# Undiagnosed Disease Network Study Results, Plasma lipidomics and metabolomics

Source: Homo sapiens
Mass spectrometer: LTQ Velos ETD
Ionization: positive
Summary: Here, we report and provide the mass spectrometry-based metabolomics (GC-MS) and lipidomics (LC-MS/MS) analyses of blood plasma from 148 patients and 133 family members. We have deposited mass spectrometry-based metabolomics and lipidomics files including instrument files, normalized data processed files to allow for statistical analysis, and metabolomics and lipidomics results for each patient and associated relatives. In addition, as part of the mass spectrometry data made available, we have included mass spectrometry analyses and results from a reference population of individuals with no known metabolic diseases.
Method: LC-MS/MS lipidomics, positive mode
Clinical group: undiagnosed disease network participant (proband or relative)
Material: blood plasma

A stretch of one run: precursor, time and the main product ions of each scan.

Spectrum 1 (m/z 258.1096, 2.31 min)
ms2 <- data.frame(productMz = c(104.107, 125.000, 184.073, 258.113),
  int = c(100, 6, 10, 68))

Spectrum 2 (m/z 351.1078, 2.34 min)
ms2 <- data.frame(productMz = c(164.198, 171.086, 210.063, 211.041, 291.115, 304.326, 305.212, 307.098, 332.292, 333.275),
  int = c(17, 21, 53, 100, 18, 32, 17, 19, 42, 62))

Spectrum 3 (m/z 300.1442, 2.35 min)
ms2 <- data.frame(productMz = c(168.039, 183.088, 254.190, 256.132, 256.994, 268.038, 272.016, 282.177, 283.128, 300.141),
  int = c(6, 7, 5, 11, 5, 14, 15, 28, 100, 47))

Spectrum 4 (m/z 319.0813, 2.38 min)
ms2 <- data.frame(productMz = c(110.065, 155.060, 188.070, 256.096, 272.175, 273.179, 284.093, 290.064, 291.067, 302.102),
  int = c(60, 28, 21, 100, 32, 27, 28, 29, 21, 90))

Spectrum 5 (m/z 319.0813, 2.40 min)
ms2 <- data.frame(productMz = c(259.075, 261.062, 271.100, 272.150, 273.145, 287.073, 299.163, 300.195, 301.074, 302.004),
  int = c(7, 6, 6, 8, 15, 6, 5, 22, 42, 100))

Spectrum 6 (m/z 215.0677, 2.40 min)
ms2 <- data.frame(productMz = c(71.052, 83.000, 96.943, 100.991, 118.974, 164.980),
  int = c(6, 16, 8, 22, 100, 11))

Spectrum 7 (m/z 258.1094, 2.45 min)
ms2 <- data.frame(productMz = c(104.107, 125.000, 184.073),
  int = c(100, 5, 9))

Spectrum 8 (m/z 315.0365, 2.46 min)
ms2 <- data.frame(productMz = c(187.098, 219.001, 254.179, 255.164, 269.081, 282.940, 287.091, 297.108),
  int = c(9, 10, 13, 4, 6, 100, 14, 30))

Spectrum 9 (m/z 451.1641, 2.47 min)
ms2 <- data.frame(productMz = c(387.096, 395.003, 433.076),
  int = c(44, 100, 42))

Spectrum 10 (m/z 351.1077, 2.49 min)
ms2 <- data.frame(productMz = c(115.093, 164.123, 171.120, 172.124, 189.166, 191.091, 192.096, 193.101, 210.130, 211.134),
  int = c(34, 39, 100, 34, 23, 31, 75, 81, 51, 31))

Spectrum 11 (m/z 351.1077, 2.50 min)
ms2 <- data.frame(productMz = c(171.071, 172.218, 211.193, 218.102, 293.250, 305.335, 308.274, 319.151, 331.354, 333.327),
  int = c(41, 18, 54, 21, 21, 13, 16, 20, 15, 100))

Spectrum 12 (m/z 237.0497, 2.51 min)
ms2 <- data.frame(productMz = c(104.129, 118.906, 159.080, 164.183, 171.133, 205.060, 219.232),
  int = c(63, 19, 6, 11, 10, 100, 24))
